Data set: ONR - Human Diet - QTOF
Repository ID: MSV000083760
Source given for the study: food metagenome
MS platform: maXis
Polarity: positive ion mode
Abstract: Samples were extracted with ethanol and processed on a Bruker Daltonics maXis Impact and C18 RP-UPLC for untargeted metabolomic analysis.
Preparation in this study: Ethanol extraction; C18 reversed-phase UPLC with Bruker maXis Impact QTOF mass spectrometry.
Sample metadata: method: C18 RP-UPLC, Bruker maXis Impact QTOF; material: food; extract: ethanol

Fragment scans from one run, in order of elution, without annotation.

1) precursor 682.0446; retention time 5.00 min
strong (>30%): 363.0878 365.1045
medium (5-30%): 70.0660 86.0975 120.0792 171.1480 197.1286 199.1446 227.1000 231.1701 366.1117 400.1522 529.1847 583.3187

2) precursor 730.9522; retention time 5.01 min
strong (>30%): 169.1331 197.1280
medium (5-30%): 70.0648 170.1367 183.1504 211.1438 231.1706 310.2126 510.8029 559.3295 615.8707 616.3713 672.4128 730.9503

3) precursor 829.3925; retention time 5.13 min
strong (>30%): 250.1550
medium (5-30%): 146.0595 251.1582 293.1292 310.1919 338.1848 356.1980 474.2035 723.3495 829.3926
weak (<5%): 120.0814 312.2068 339.1892 724.3511

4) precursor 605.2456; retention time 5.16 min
strong (>30%): 261.0280 279.0387 321.0485 389.0385
medium (5-30%): 85.0290 129.0535 201.0074 219.0178 237.0291 262.0312 271.2414 335.0651 467.0707 489.2517

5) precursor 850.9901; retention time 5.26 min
strong (>30%): 169.1332 183.1489 197.1295 211.1456 231.1704 338.1354 409.2108 437.2023 441.3090 550.2878
medium (5-30%): 86.0973 339.1408 410.2099 438.2064

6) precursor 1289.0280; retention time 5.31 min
strong (>30%): 227.1022 326.1695 475.2222 583.3255
medium (5-30%): 199.1068 249.1260 296.1980 455.2651 476.2254 584.3268 603.2773 638.3536 1057.5411 1058.5303

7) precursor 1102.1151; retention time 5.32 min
strong (>30%): 227.1000 326.1718 475.2205 583.3230 1057.5356
medium (5-30%): 249.1283 427.2775 476.2200 584.3246 751.4331 908.4907 1046.6251 1058.5422 1059.5416

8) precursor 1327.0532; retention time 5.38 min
strong (>30%): 227.1024 326.1716 475.2224 583.3256 1057.5360
medium (5-30%): 199.1095 298.1747 455.2619 476.2261 584.3243 603.2753 638.3503 1032.6106 1058.5396

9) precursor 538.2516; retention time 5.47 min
strong (>30%): 538.2523
medium (5-30%): 502.2288 520.2402 521.2402

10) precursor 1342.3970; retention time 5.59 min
strong (>30%): 227.1022 326.1713 475.2217 583.3234 1057.5372
medium (5-30%): 300.1909 340.1591 455.2626 476.2243 584.3295 638.3521 639.3558 1032.6080 1058.5454

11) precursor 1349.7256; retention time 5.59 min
strong (>30%): 227.1028 300.1923 326.1695 475.2238 583.3245 1056.5619 1057.5474
medium (5-30%): 201.1238 476.2259 707.3781 1032.6206 1056.0675 1057.0648 1058.5417

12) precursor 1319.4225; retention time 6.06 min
strong (>30%): 455.1311
medium (5-30%): 149.0955 295.1570 456.1353
weak (<5%): 457.1451

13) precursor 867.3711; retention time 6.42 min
strong (>30%): 453.1679
medium (5-30%): 454.1704 455.1712
weak (<5%): 437.1949 438.1969 456.1735

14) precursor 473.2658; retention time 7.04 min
strong (>30%): 313.2734 433.2328
medium (5-30%): 120.9661 195.0023 308.9453 314.2779 353.2662 415.2227 431.1885 434.2368 449.1966
weak (<5%): 210.9671 290.9344 467.2100

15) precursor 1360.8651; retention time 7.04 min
strong (>30%): 454.2934 518.3217
medium (5-30%): 104.1070 313.2754 314.2767 436.2822 437.2815 455.2981 459.2502 496.3413 519.3281 1013.6537
weak (<5%): 184.0737 497.3457

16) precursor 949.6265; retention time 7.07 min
strong (>30%): 496.3399
medium (5-30%): 104.1069 184.0733 497.3435
weak (<5%): 478.3302 498.3467

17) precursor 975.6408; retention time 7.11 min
strong (>30%): 184.0734 496.3397 497.3439
medium (5-30%): 104.1070 478.3332 518.3234 522.3541 544.3381

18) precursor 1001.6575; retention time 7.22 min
strong (>30%): 522.3565
medium (5-30%): 104.1069 184.0735 482.3615 483.3629 504.3459 523.3580 544.3374
weak (<5%): 485.2636 524.3622 545.3399

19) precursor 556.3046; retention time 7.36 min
strong (>30%): 312.2902
medium (5-30%): 102.0907 111.1194 123.1162 184.0734 255.2309 256.2397 272.2589 313.2932 314.2959 415.2833 415.3204 416.2869 419.2827

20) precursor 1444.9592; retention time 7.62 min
strong (>30%): 482.3241
medium (5-30%): 341.3053 464.3139 483.3275
weak (<5%): 342.3089 465.3177 484.3299 963.6415

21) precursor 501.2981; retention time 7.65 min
strong (>30%): 341.3049 461.2636
medium (5-30%): 120.9673 184.0744 195.0031 342.3113 381.2968 443.2545 462.2683
weak (<5%): 145.9993 176.9945 444.2634 477.2246

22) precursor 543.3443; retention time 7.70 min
strong (>30%): 104.1072 487.2800
medium (5-30%): 146.9817 341.3057 488.2827
weak (<5%): 86.0966 342.3097 443.2529 506.3628

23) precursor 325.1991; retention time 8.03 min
strong (>30%): 186.2219 325.1984
medium (5-30%): 184.2033 187.2264 229.0780

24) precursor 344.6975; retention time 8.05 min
strong (>30%): 211.0639 229.0739 247.0864
medium (5-30%): 86.0973 124.9983 163.0177 165.0559 167.0371 181.0252 181.0526 199.0636 212.0667 217.0751 230.0769

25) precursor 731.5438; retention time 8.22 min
strong (>30%): 184.0742 377.2663
medium (5-30%): 378.2712 671.3844
weak (<5%): 86.0951 379.2737 547.3962

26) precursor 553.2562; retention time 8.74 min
strong (>30%): 553.2558
medium (5-30%): 419.1864 550.6302 551.6338
weak (<5%): 80.9514 184.0723 285.1099 298.3511 420.1848

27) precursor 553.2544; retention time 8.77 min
strong (>30%): 550.6267 551.6325 553.2570
medium (5-30%): 184.0713 419.1844 513.2775
weak (<5%): 121.0602 551.3812

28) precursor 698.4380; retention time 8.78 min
strong (>30%): 184.0734
medium (5-30%): 557.4193 558.4235
weak (<5%): 125.0005 185.0790

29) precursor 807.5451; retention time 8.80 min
strong (>30%): 184.0738 807.5432
medium (5-30%): 185.0772
weak (<5%): 790.5667 804.5165

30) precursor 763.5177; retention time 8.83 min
strong (>30%): 763.5184
medium (5-30%): 184.0723 579.4021
weak (<5%): 146.9802 185.0772 285.2695 375.2283 405.1302 580.4063 581.4086 703.3929 704.3952 707.3914 760.5052

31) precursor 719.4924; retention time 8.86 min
strong (>30%): 719.4916
medium (5-30%): 184.0735
weak (<5%): 133.0857 185.0749 264.2690 283.2582 284.2634 341.3047 533.4108 575.4293 575.4989 576.4348 716.4392 716.9614

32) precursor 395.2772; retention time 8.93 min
strong (>30%): 395.2760
medium (5-30%): 126.9759 158.9958 170.9964 173.0107 173.1155 175.0023 176.9836 177.0044 185.0088 189.0062 257.2124 313.1638 331.1756

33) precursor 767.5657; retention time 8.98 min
strong (>30%): 184.0727 395.2786 629.4728
medium (5-30%): 123.1147 293.2120 313.2720 351.2526 367.2833 396.2799 589.4442 611.4684 630.4728 709.4329 764.5190

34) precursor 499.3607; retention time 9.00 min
strong (>30%): 499.3594
medium (5-30%): 184.0729 497.3495
weak (<5%): 104.1052 212.1408 264.2731 293.1339 496.3476 497.2681

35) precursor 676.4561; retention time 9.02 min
strong (>30%): 184.0731 535.4360 536.4397
medium (5-30%): 149.1313 159.1157 177.1270 195.1368 267.2711 269.1745 341.3036 392.1833 395.2748 537.4456 658.4460

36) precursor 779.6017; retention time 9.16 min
strong (>30%): 184.0730 421.2933
medium (5-30%): 381.2979 422.2956 423.3042
weak (<5%): 185.0770 617.5092

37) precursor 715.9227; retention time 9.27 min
strong (>30%): 126.0542 184.0731 186.0758 204.0861 264.2683 520.5079
medium (5-30%): 138.0550 144.0644 168.0648 252.2685 265.2722 282.2779 502.4960 521.5070

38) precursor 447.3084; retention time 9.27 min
strong (>30%): 311.2951 368.3531 447.3078
medium (5-30%): 102.0924 145.0857 337.2781 369.3568
weak (<5%): 312.3012 391.2299

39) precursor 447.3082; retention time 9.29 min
strong (>30%): 311.2938 368.3530 447.3082
medium (5-30%): 102.0921 312.2981 369.3578

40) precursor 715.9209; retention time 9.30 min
strong (>30%): 184.0731 186.0767 204.0869 264.2687
medium (5-30%): 126.0546 138.0560 144.0666 168.0664 185.0784 265.2695 282.2794 502.4886 520.5096 521.5151

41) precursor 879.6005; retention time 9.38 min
strong (>30%): 879.6039
medium (5-30%): 184.0732 335.2597 336.2629 337.2703 361.2753
weak (<5%): 313.2761 338.2803 362.2812 517.4789 695.5009 819.4887 876.5955 877.5932

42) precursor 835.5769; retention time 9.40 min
strong (>30%): 184.0731 835.5763
weak (<5%): 185.0764 264.2710 339.2899 492.4846 585.4172 777.4738 832.5653 833.5365

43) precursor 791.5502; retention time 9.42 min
strong (>30%): 184.0733 791.5493
medium (5-30%): 185.0776 788.5436 789.5477

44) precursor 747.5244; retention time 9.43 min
strong (>30%): 747.5236
medium (5-30%): 184.0731 573.4891
weak (<5%): 135.1169 220.1705 313.2743 317.2458 318.1470 507.4041 574.4927 589.4863 605.4774 606.4825 730.5350

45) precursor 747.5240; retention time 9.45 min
strong (>30%): 747.5234
medium (5-30%): 184.0737
weak (<5%): 180.1365 185.0750 275.2016 312.2989 313.2731 317.2474 423.3067 573.4871 574.4920 589.4796 605.4787 606.4744

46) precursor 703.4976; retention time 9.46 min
strong (>30%): 703.4971
weak (<5%): 184.0735

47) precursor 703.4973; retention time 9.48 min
strong (>30%): 703.4968
medium (5-30%): 184.0726
weak (<5%): 311.2918 423.3048 700.4859 701.4700

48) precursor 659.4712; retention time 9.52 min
strong (>30%): 659.4700
medium (5-30%): 184.0734
weak (<5%): 164.0109 185.0722 307.1510 423.3086 493.4237 494.4280 515.4084 657.4236

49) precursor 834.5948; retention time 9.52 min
strong (>30%): 184.0737 236.2376 264.2693 423.3076 492.4779
medium (5-30%): 224.2382 237.2401 254.2493 435.3099 437.1941 437.2880 474.4677 493.4819 816.5820

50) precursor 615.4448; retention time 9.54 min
strong (>30%): 615.4443
weak (<5%): 265.1018 285.2383 311.2940 329.2419 335.2603 476.0078 557.3644 612.4050 613.4150 613.4492

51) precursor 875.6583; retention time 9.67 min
strong (>30%): 449.3245
medium (5-30%): 184.0728 335.2578 450.3273
weak (<5%): 451.3304

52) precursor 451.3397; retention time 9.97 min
strong (>30%): 451.3393
medium (5-30%): 198.1844 201.1491 282.2792 311.2993 408.4210 449.1935
weak (<5%): 138.1242 166.1221 229.1765 270.3156 307.2255 368.3564 449.2931

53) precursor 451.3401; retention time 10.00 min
strong (>30%): 451.3372
medium (5-30%): 173.1158 198.1856 313.2719
weak (<5%): 81.0711 95.0873 109.1034 123.1200 138.1280 166.1216 187.0361 270.3152 368.3539 449.1992

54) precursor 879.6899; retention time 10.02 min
strong (>30%): 337.2742 451.3397
medium (5-30%): 338.2774 339.2849 364.2616 452.3441 478.2928

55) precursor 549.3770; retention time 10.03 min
strong (>30%): 509.3168 549.3773
medium (5-30%): 195.0983 282.2781 296.2591 299.1851 321.1660 321.2385 355.2856 375.2083 377.2670 439.3412 461.3242 510.3194

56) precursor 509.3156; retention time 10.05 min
strong (>30%): 509.3160
medium (5-30%): 184.0740 238.2580 256.2649 283.2655 284.2693 494.4928 507.3276
weak (<5%): 97.1008 106.0873 228.2347 279.1208 311.2940

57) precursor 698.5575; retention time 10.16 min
strong (>30%): 184.0733 262.2527
medium (5-30%): 250.2523 263.2556 280.2637 500.4827 518.4929 519.4957 680.5483
weak (<5%): 256.2639 681.5486

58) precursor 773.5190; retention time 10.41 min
strong (>30%): 184.0731
medium (5-30%): 773.5189
weak (<5%): 185.0762 519.2948 758.5696

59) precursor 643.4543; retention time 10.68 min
strong (>30%): 643.4546
medium (5-30%): 245.1562 317.2098 327.2515 443.2763 555.4011 641.4407
weak (<5%): 273.1894 291.1951 318.2124 319.2276 355.2863 556.4037 557.4152

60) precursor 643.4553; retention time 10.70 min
strong (>30%): 643.4548
medium (5-30%): 289.1774 291.1912 317.2098 318.2132 555.4011 556.4058 583.4297 640.4246 641.4343
weak (<5%): 263.1615 417.2654 443.2787 557.4134

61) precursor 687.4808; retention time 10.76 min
strong (>30%): 184.0730 687.4810
medium (5-30%): 305.1682 333.2050 335.2187 355.2847 459.2741 521.3799 547.4716 548.4719 599.4268 601.4453 685.4588
weak (<5%): 641.4295

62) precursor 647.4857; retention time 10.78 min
strong (>30%): 645.4692 647.4842
medium (5-30%): 293.2096 295.2221 319.2256 321.2409 327.2535 644.4562
weak (<5%): 353.2707 473.3199 475.3359 529.3873 557.4197 558.4215

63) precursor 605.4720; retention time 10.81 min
strong (>30%): 605.4702
medium (5-30%): 195.1016 293.2093 313.2732 321.2402 349.1998 489.3553 603.4474
weak (<5%): 239.2338 285.2448 322.2454 377.2657 411.3480 490.3612

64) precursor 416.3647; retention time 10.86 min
strong (>30%): 151.0750
medium (5-30%): 150.0672 152.0802 177.0910 191.1066 416.3645
weak (<5%): 123.0797 164.0828

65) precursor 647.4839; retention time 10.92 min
strong (>30%): 645.4700 647.4849
medium (5-30%): 161.0630 319.2242 327.2556 445.2954 557.4198
weak (<5%): 291.1917 320.2271 321.2395 446.2985 558.4162 559.4301

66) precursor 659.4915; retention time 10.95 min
strong (>30%): 259.1726 287.2029 656.4943 657.5009 659.4908
medium (5-30%): 203.1107 231.1404 260.1758 317.2131 355.2838 356.2935 383.3143 384.3218 403.2488

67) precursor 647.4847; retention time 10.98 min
strong (>30%): 645.4696 647.4848
medium (5-30%): 291.1924 319.2253 355.2836 557.4175
weak (<5%): 293.2071 445.2912 558.4202 559.4315

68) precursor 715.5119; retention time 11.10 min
strong (>30%): 573.4876 574.4921 713.4978 715.5113
medium (5-30%): 313.2746 331.1905 333.2034 335.2206 383.3163 459.2713 461.2885 625.4449 627.4594 712.4845

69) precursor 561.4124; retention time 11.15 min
strong (>30%): 561.4108
medium (5-30%): 107.0832 135.1172 257.1774 297.2075 369.3007 451.3739 473.3554 559.3786 559.4304 559.5153
weak (<5%): 111.1171 279.1591 395.3171

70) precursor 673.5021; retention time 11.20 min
strong (>30%): 671.4857 673.5013
medium (5-30%): 273.1882 293.2092 317.2091 319.2227 321.2400 583.4339 585.4511
weak (<5%): 184.0723 263.1629 355.2853 381.2998 586.4531

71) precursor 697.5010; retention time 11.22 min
strong (>30%): 695.4886 697.4999
medium (5-30%): 273.1877 289.1763 313.1803 317.1726 317.2073 383.3149 439.2500 607.4375 608.4375 631.4913
weak (<5%): 173.0781 561.4802

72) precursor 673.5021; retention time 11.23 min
strong (>30%): 673.5013
medium (5-30%): 273.1895 293.2076 319.2255 321.2380 383.3151 585.4481 671.4850
weak (<5%): 184.0733 317.2069 355.2811 419.2775 473.3258 583.4354

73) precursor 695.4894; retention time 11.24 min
strong (>30%): 695.4888
medium (5-30%): 173.0790 273.1907 313.1842 314.1802 383.3172 439.2492 607.4363 608.4428 631.4961 632.4991 692.5123 693.5303
weak (<5%): 317.2122

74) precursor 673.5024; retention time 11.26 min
strong (>30%): 673.5012
medium (5-30%): 273.1859 319.2248 585.4482 671.4847
weak (<5%): 265.1775 293.2084 320.2279 321.2414 355.2826 381.2995 391.2405 445.2958 586.4532

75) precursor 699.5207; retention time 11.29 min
strong (>30%): 273.1892 699.5147
medium (5-30%): 173.0793 274.1917 293.2107 299.2041 383.3143 409.3301 417.2623 549.4901 561.4854 611.4778 645.3760 697.5017

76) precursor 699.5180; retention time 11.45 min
strong (>30%): 699.5168
medium (5-30%): 291.1958 317.2086 319.2238 611.4636 697.5040
weak (<5%): 293.2093 409.3303 417.2618 419.2777 561.4610 561.4857 583.4329 613.4780

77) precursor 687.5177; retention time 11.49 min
strong (>30%): 687.5178
medium (5-30%): 184.0741 259.1759 279.1954 287.2037 319.2249 599.4642 621.4725 685.4360 685.5054
weak (<5%): 293.2058 307.1858 369.2991 685.5725

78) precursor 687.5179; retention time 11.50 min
strong (>30%): 687.5163
medium (5-30%): 184.0739 319.2231 621.4722 685.4423 685.4974
weak (<5%): 259.1735 279.1924 320.2338 321.2373 369.3022 599.4771 600.4683 622.4741

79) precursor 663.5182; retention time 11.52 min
strong (>30%): 661.5014 663.5162
medium (5-30%): 293.2116 383.3127 573.4487 575.4835 660.5201
weak (<5%): 243.2128 265.1769 279.1992 294.2109 321.2416 405.2587 405.3011

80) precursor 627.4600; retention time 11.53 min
strong (>30%): 624.0315 627.4571
medium (5-30%): 85.1014 327.2533 349.2312 517.4246 521.4476 542.0147 561.4455 563.4401 624.4036 625.0417 625.3044 625.3918

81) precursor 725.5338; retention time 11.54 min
strong (>30%): 725.5322
medium (5-30%): 317.2091 319.2256 409.3309 443.2745 445.2952 637.4758 723.5151
weak (<5%): 184.0746 318.2156 321.2356 587.4626 638.4811 685.4324

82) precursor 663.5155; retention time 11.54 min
strong (>30%): 661.5029 663.5123
medium (5-30%): 261.2229 293.2064 383.3176 419.2764 573.4492 660.5258
weak (<5%): 123.1185 223.1367 265.1772 369.3040 405.2565 405.2995

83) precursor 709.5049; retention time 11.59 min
strong (>30%): 639.4941 709.5062
medium (5-30%): 299.1667 327.1958 425.2346 453.2660 573.4951 621.4512 622.4587 640.4965 645.5046 646.5102 707.4924 707.5566

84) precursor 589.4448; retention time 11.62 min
strong (>30%): 589.4431
medium (5-30%): 161.1336 264.2723 282.2775 285.2016 479.4110 501.3956 587.4608
weak (<5%): 319.1888 383.3168 465.3997 587.4215

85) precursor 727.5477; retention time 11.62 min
strong (>30%): 725.5332 727.5455
medium (5-30%): 184.0734 317.2085 318.2115 319.2274 409.3372 410.3318 443.2785 445.2973 587.5041 637.4777 639.4990
weak (<5%): 685.4309

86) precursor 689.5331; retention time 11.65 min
strong (>30%): 687.5176 689.5315
medium (5-30%): 184.0722 319.2261 599.4678
weak (<5%): 279.1926 320.2269 335.2589 369.2987 383.3192 431.2740 445.2937 601.4930 686.4492

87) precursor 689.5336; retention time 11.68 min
strong (>30%): 687.5175 689.5300
medium (5-30%): 184.0706 279.1920 319.2264 599.4626 687.4460
weak (<5%): 293.2050 321.2416 445.2906 600.4713 601.4806 686.5219

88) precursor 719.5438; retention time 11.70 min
strong (>30%): 209.0788 279.1592 293.1738 589.4060 716.5521 717.5305 719.5415
medium (5-30%): 281.1007 377.2662 405.2984 477.3159 590.4123 617.4393 701.5389

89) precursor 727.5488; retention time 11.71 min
strong (>30%): 725.5344 727.5487
medium (5-30%): 317.2086 321.2400
weak (<5%): 184.0716 293.2082 407.3145 443.2772 447.3089 611.4674 637.4836 639.4950 685.4401 724.5196

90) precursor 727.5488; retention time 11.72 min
strong (>30%): 725.5323 727.5474
medium (5-30%): 317.2093 321.2404 447.3130 639.4913
weak (<5%): 184.0716 293.2085 322.2425 407.3156 448.3157 637.4772 640.5004 685.4377

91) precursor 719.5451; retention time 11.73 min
strong (>30%): 589.4084 590.4114 719.5410
medium (5-30%): 207.0973 209.0780 253.1444 383.3230 405.2938 478.3229 591.4109 701.5311 702.5435 716.5528 717.5428
